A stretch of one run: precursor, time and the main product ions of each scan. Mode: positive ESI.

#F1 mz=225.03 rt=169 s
major, above 30% of base peak: m/z 90.9770
moderate, 5-30%: m/z 62.9823,104.9924,116.9923,135.0027,207.0235
minor, below 5%: m/z 158.9637

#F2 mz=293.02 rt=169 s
major, above 30% of base peak: m/z 80.9483,90.9770,158.9637,207.0234,225.0338
moderate, 5-30%: m/z 82.9453,104.9924,107.9669,135.0027,164.9198,189.0125,208.0269
minor, below 5%: m/z 116.9925,161.0179

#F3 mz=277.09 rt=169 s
major, above 30% of base peak: m/z 80.9482,82.9453,107.9669,277.0884
moderate, 5-30%: m/z 90.9770
minor, below 5%: m/z 123.9406,149.0234

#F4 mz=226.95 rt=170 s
major, above 30% of base peak: m/z 62.9824,82.9453,90.9770,104.9924,107.9669,116.9923,135.0026,207.0234
moderate, 5-30%: m/z 80.9485,118.9716,131.0079,161.0185,189.0130,208.0267
minor, below 5%: m/z 88.9975,158.9638,164.9199

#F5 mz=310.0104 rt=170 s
major, above 30% of base peak: m/z 80.9482,107.9669,135.0026,207.0234
moderate, 5-30%: m/z 62.9823,82.9453,104.9924,116.9923,161.0179,189.0128,208.0269,225.0339

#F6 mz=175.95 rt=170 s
major, above 30% of base peak: m/z 107.9669
moderate, 5-30%: m/z 90.9770,118.0863
minor, below 5%: m/z 88.0217

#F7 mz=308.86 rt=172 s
major, above 30% of base peak: m/z 80.9482,107.9669,207.0234,225.0338
moderate, 5-30%: m/z 104.9923,116.9923,135.0026
minor, below 5%: m/z 164.9200,189.0129

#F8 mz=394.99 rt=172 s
major, above 30% of base peak: m/z 80.9482,107.9669,207.0234,225.0338
moderate, 5-30%: m/z 82.9452,104.9923,116.9922,135.0025,189.0132,208.0269

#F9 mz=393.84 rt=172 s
major, above 30% of base peak: m/z 107.9669,207.0234,225.0338
moderate, 5-30%: m/z 104.9925,135.0025,149.0230,150.0264,223.8835
minor, below 5%: m/z 82.9452,116.9924,164.9197,165.9251,189.0129

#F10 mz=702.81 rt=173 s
major, above 30% of base peak: m/z 192.9439,277.9211
moderate, 5-30%: m/z 362.8983

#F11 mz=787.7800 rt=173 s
major, above 30% of base peak: m/z 107.9669
moderate, 5-30%: m/z 192.9439,277.9211

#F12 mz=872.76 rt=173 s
major, above 30% of base peak: m/z 107.9669,192.9440
moderate, 5-30%: m/z 277.9211

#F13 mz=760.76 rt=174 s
major, above 30% of base peak: m/z 107.9669
moderate, 5-30%: m/z 80.9483,165.9251,192.9440,249.8972,250.9023,277.9216

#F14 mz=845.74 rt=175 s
major, above 30% of base peak: m/z 107.9669
moderate, 5-30%: m/z 80.9482,165.9250,192.9440,249.8972,250.9022,277.9210,334.8752
minor, below 5%: m/z 335.8798

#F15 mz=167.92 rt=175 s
major, above 30% of base peak: m/z 80.9483,82.9453
moderate, 5-30%: m/z 84.9601,107.9669,124.0869,166.0967

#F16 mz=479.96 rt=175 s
major, above 30% of base peak: m/z 80.9483,107.9670,207.0235,225.0339
moderate, 5-30%: m/z 82.9454,104.9924,135.0027,140.9588
minor, below 5%: m/z 116.9923,164.9199,165.9251,208.0271

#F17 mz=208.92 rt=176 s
major, above 30% of base peak: m/z 80.9483,82.9453,107.9669,123.9407
moderate, 5-30%: m/z 89.0600,104.9925,124.8973,145.0093,163.0197,168.0763
minor, below 5%: m/z 84.9602,148.9820

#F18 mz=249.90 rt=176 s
major, above 30% of base peak: m/z 80.9483,107.9669,164.9201

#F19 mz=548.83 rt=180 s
major, above 30% of base peak: m/z 123.9407,207.0235
moderate, 5-30%: m/z 192.9440,208.0268,208.9180,292.0005,292.9672
minor, below 5%: m/z 293.8949

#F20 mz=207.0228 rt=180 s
major, above 30% of base peak: m/z 62.9824,207.0235
moderate, 5-30%: m/z 80.9483,82.9454,84.9602,89.0600,107.9670,123.9408,131.0079,149.0230
minor, below 5%: m/z 104.9927,124.0869

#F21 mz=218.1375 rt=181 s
major, above 30% of base peak: m/z 160.0965
moderate, 5-30%: m/z 85.0513,161.1000,218.1383

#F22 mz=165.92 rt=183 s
major, above 30% of base peak: m/z 80.9483
moderate, 5-30%: m/z 82.9453,84.9601,107.9669,124.0869

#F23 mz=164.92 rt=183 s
major, above 30% of base peak: m/z 80.9483
moderate, 5-30%: m/z 107.9670,124.0869,164.9200

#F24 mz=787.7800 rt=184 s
major, above 30% of base peak: m/z 107.9670
moderate, 5-30%: m/z 192.9440,277.9212

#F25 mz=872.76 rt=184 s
major, above 30% of base peak: m/z 107.9669,192.9440
moderate, 5-30%: m/z 277.9211

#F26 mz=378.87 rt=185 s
major, above 30% of base peak: m/z 107.9670,123.9407,207.0235
moderate, 5-30%: m/z 208.0270,292.9669
minor, below 5%: m/z 80.9483,189.0131

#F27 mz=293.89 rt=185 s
major, above 30% of base peak: m/z 107.9669,123.9407,207.0235
moderate, 5-30%: m/z 62.9824,80.9483,82.9454,189.0130,208.0270,227.9915

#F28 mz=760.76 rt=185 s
major, above 30% of base peak: m/z 192.9440,250.9022,277.9211,335.8793
moderate, 5-30%: m/z 165.9250,249.8973,252.8994,334.8747,337.8766,362.8985,419.8513,420.8578
minor, below 5%: m/z 164.9202

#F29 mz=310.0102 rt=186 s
major, above 30% of base peak: m/z 80.9483,107.9669,135.0026,207.0234
moderate, 5-30%: m/z 62.9823,82.9453,104.9925,116.9923,161.0181,189.0130,208.0271,225.0338
minor, below 5%: m/z 118.9715,164.9198

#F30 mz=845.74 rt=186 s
major, above 30% of base peak: m/z 107.9669
moderate, 5-30%: m/z 80.9483,165.9251,192.9439,249.8974,250.9023,277.9211,334.8748,335.8795

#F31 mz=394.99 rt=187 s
major, above 30% of base peak: m/z 80.9483,107.9670,207.0235,225.0340
moderate, 5-30%: m/z 82.9453,104.9925,116.9922,135.0026,164.9201,189.0129,208.0270
minor, below 5%: m/z 62.9824

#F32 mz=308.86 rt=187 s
major, above 30% of base peak: m/z 207.0235,225.0339
moderate, 5-30%: m/z 80.9483,104.9925,107.9670,135.0027,164.9201,189.0130
minor, below 5%: m/z 116.9923

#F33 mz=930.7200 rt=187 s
major, above 30% of base peak: m/z 107.9670
moderate, 5-30%: m/z 80.9482,165.0133,165.9250,192.9440,207.0233,249.8972,250.9023,277.9211,334.8746,335.8797,419.8511
minor, below 5%: m/z 164.9199

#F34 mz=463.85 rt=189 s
major, above 30% of base peak: m/z 107.9670,123.9407,207.0235
moderate, 5-30%: m/z 208.0270,208.9178,292.9668
minor, below 5%: m/z 189.0131,292.0002

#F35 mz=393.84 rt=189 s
major, above 30% of base peak: m/z 207.0236,225.0340
moderate, 5-30%: m/z 104.9925,107.9670,135.0027,149.0231,150.0264
minor, below 5%: m/z 189.0131

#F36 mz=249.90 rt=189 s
major, above 30% of base peak: m/z 80.9483,107.9670,164.9201
moderate, 5-30%: m/z 165.0130

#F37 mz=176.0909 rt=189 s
major, above 30% of base peak: m/z 112.0759,130.0862,140.0704,176.0915
moderate, 5-30%: m/z 57.0342,70.0657,72.0814,84.0812,88.0220,88.0761,98.0604,101.0600,102.0917,107.9670,118.0863,130.0321,149.0231,158.0809

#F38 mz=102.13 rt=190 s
major, above 30% of base peak: m/z 100.0760
moderate, 5-30%: m/z 102.1278

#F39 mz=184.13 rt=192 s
major, above 30% of base peak: m/z 100.0759
moderate, 5-30%: m/z 101.0791,101.9501,119.9604,137.9707,155.9811,159.0128,167.0313
minor, below 5%: m/z 98.9844,113.9637,131.9741,160.9868

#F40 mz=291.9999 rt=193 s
major, above 30% of base peak: m/z 207.0235
moderate, 5-30%: m/z 62.9824,66.0426,107.9670,123.9407,131.0076,146.0710,164.9202,189.0132,208.0269,227.9917
minor, below 5%: m/z 226.9951

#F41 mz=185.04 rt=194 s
major, above 30% of base peak: m/z 100.0759
moderate, 5-30%: m/z 84.9601,101.0794,101.9500,119.9604,137.9707,155.9811,160.9867

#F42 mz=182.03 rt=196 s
major, above 30% of base peak: m/z 159.0128
moderate, 5-30%: m/z 98.9845,100.0760,101.9501,105.0337,113.9637,116.9664,119.9604,127.0154,130.9818,131.9741,137.9707,141.9582,155.9813,158.0166,159.9688,160.0133,160.9866

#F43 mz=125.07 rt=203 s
major, above 30% of base peak: m/z 85.0593,125.0710
moderate, 5-30%: m/z 84.9602,108.0445

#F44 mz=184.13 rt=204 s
major, above 30% of base peak: m/z 100.0760,101.9501
moderate, 5-30%: m/z 84.9601,101.0794,113.9638,119.9605,131.9741,137.9707,155.9812,159.0129,159.9690,160.9867
minor, below 5%: m/z 98.9845

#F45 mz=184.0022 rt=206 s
major, above 30% of base peak: m/z 100.0759,101.9500
moderate, 5-30%: m/z 84.9601,98.9845,101.0792,113.9637,119.9604,131.9740,137.9707,155.9812,159.0128
minor, below 5%: m/z 130.9818,166.0969

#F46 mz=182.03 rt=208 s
major, above 30% of base peak: m/z 113.9637,159.0128
moderate, 5-30%: m/z 98.9846,100.0760,101.9501,105.0337,116.9662,119.9604,127.0154,130.9818,131.9741,137.9708,141.9583,144.9972,158.0168,159.9688,160.0132,160.9870

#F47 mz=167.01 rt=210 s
major, above 30% of base peak: m/z 84.9601,85.0593,124.0869,144.9972
moderate, 5-30%: m/z 84.0530,102.9705,120.9808,125.0708,125.0903,125.9861,130.9817,143.0018,143.9983

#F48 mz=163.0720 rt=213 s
major, above 30% of base peak: m/z 79.0217,85.0593
moderate, 5-30%: m/z 84.9601,101.9501,137.9708,155.9813
minor, below 5%: m/z 119.9604

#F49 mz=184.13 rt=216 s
major, above 30% of base peak: m/z 100.0759,101.9501
moderate, 5-30%: m/z 84.9601,113.9638,119.9604,131.9740,137.9707,141.9581,155.9812,159.0128,159.9689,160.9865,161.0085
minor, below 5%: m/z 98.9844,101.0793,143.9964,160.0130

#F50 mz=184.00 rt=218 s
major, above 30% of base peak: m/z 100.0760,101.9501
moderate, 5-30%: m/z 84.9601,101.0790,113.9638,119.9604,131.9740,137.9707,141.9582,159.0128,159.9686,160.9868
minor, below 5%: m/z 98.9845,143.9966,155.9812,161.0086

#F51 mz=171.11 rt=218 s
major, above 30% of base peak: m/z 85.0593
moderate, 5-30%: m/z 87.0551
minor, below 5%: m/z 89.0713

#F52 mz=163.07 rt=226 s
major, above 30% of base peak: m/z 79.0217,85.0593,139.9820
moderate, 5-30%: m/z 84.9601,101.9501,102.9705,116.9661,119.9604,137.9708,155.9812
minor, below 5%: m/z 99.0444,105.0702,120.9808,143.9960

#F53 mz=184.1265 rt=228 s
major, above 30% of base peak: m/z 100.0759,101.9500,113.9637
moderate, 5-30%: m/z 72.9376,84.9601,119.9604,131.9739,137.9707,159.9682
minor, below 5%: m/z 98.9843,101.0793,130.9815,141.9581,155.9815

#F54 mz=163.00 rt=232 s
major, above 30% of base peak: m/z 79.0217,85.0593,139.9819
moderate, 5-30%: m/z 84.9601,99.0444,101.9501,116.9662,119.0174,119.9605,137.9708
minor, below 5%: m/z 138.9856,140.9819

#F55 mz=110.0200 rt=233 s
major, above 30% of base peak: m/z 79.0183,87.0044
moderate, 5-30%: m/z 56.9655,77.9991,88.0235,96.0096,97.0098
minor, below 5%: m/z 67.0548,86.0069,88.0044

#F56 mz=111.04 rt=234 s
major, above 30% of base peak: m/z 79.0183,87.0044
moderate, 5-30%: m/z 56.9655,77.9990,88.0046,88.0235,89.0227,96.0096,97.0098,98.0279
minor, below 5%: m/z 55.0550,67.0548,69.0704

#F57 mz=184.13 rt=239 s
major, above 30% of base peak: m/z 84.9601,100.0760,101.9500,113.9638,119.9604,131.9741,137.9707,159.9686
moderate, 5-30%: m/z 72.9377,98.9844,102.9704,117.9798,125.9862,141.9582,143.9966,155.9814,160.9866,178.9972

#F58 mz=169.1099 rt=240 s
major, above 30% of base peak: m/z 84.9601,85.0593
moderate, 5-30%: m/z 89.0714,102.9705,116.9663,128.9507,139.9819,146.9611

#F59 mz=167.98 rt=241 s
major, above 30% of base peak: m/z 84.9601,85.0592
moderate, 5-30%: m/z 102.9704,116.9662,120.9807,124.0868,125.9861,139.9818,143.9963,166.0972,167.9767

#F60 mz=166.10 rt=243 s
major, above 30% of base peak: m/z 84.9601,124.0869
moderate, 5-30%: m/z 102.9705,120.9808,125.9862,141.9786,143.9965,166.0972
minor, below 5%: m/z 139.9819

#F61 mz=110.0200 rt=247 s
major, above 30% of base peak: m/z 79.0183,87.0044
moderate, 5-30%: m/z 56.9655,77.9992,86.0068,88.0045,88.0234,96.0095,97.0098

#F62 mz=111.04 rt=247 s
major, above 30% of base peak: m/z 79.0183,87.0044,88.0235
moderate, 5-30%: m/z 56.9655,77.9991,88.0045,96.0095,97.0096

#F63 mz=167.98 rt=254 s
major, above 30% of base peak: m/z 84.9601
moderate, 5-30%: m/z 85.0593,102.9704,116.9662,120.9808,124.0868,125.9861,139.9816,143.9964,166.0970,167.9766

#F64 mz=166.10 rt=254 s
major, above 30% of base peak: m/z 84.9601,124.0868
moderate, 5-30%: m/z 102.9704,125.9861,141.9784,143.9964,166.0970
minor, below 5%: m/z 116.9661,120.9808,139.9818

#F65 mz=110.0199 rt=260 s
major, above 30% of base peak: m/z 79.0183,87.0044
moderate, 5-30%: m/z 56.9655,88.0044,88.0235,96.0096,97.0097
minor, below 5%: m/z 77.9991,86.0068

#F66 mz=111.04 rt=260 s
major, above 30% of base peak: m/z 79.0183,87.0044,88.0235
moderate, 5-30%: m/z 56.9655,88.0045,96.0096,97.0098
minor, below 5%: m/z 77.9992

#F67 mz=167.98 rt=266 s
major, above 30% of base peak: m/z 84.9601
moderate, 5-30%: m/z 102.9704,116.9662,120.9808,124.0868,125.9861,139.9817,143.9965,166.0970,167.9767

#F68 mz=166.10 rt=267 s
major, above 30% of base peak: m/z 84.9601
moderate, 5-30%: m/z 102.9704,120.9809,124.0869,125.9861,141.9784,143.9965,166.0971
minor, below 5%: m/z 116.9662,139.9819

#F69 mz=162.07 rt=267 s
major, above 30% of base peak: m/z 139.9818
moderate, 5-30%: m/z 80.9455,84.9601,101.9501,116.9662,119.9603,137.9707,137.9865,138.9857
minor, below 5%: m/z 113.9637

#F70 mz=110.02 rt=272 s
major, above 30% of base peak: m/z 79.0183,87.0044
moderate, 5-30%: m/z 56.9655,86.0068,88.0045,88.0235,96.0096,97.0098
minor, below 5%: m/z 77.9992

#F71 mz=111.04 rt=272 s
major, above 30% of base peak: m/z 79.0183,87.0044,88.0235
moderate, 5-30%: m/z 56.9655,88.0045,96.0096,97.0098
minor, below 5%: m/z 77.9992,98.0075

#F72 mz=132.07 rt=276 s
major, above 30% of base peak: m/z 86.0968
moderate, 5-30%: m/z 87.0044,87.1001,88.0219
minor, below 5%: m/z 57.0342,113.9637

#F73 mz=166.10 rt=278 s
major, above 30% of base peak: m/z 84.9601
moderate, 5-30%: m/z 102.9705,120.9808,124.0869,125.9862,139.9819,141.9785,143.9965,166.0971
minor, below 5%: m/z 116.9663

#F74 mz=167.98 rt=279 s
major, above 30% of base peak: m/z 84.9601
moderate, 5-30%: m/z 102.9704,116.9662,120.9808,124.0869,125.9861,139.9818,143.9964,166.0969,167.9767
minor, below 5%: m/z 144.9606

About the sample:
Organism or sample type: Nostoc punctiforme
MS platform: Q Exactive
Preparation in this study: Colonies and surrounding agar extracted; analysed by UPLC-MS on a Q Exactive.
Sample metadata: extract: colony and surrounding agar; strain: ATCC 29133 (PCC 73102); medium: BG11 agar (with nitrogen); genotype: wild type
Study: Nostoc punctiforme ATCC 29133
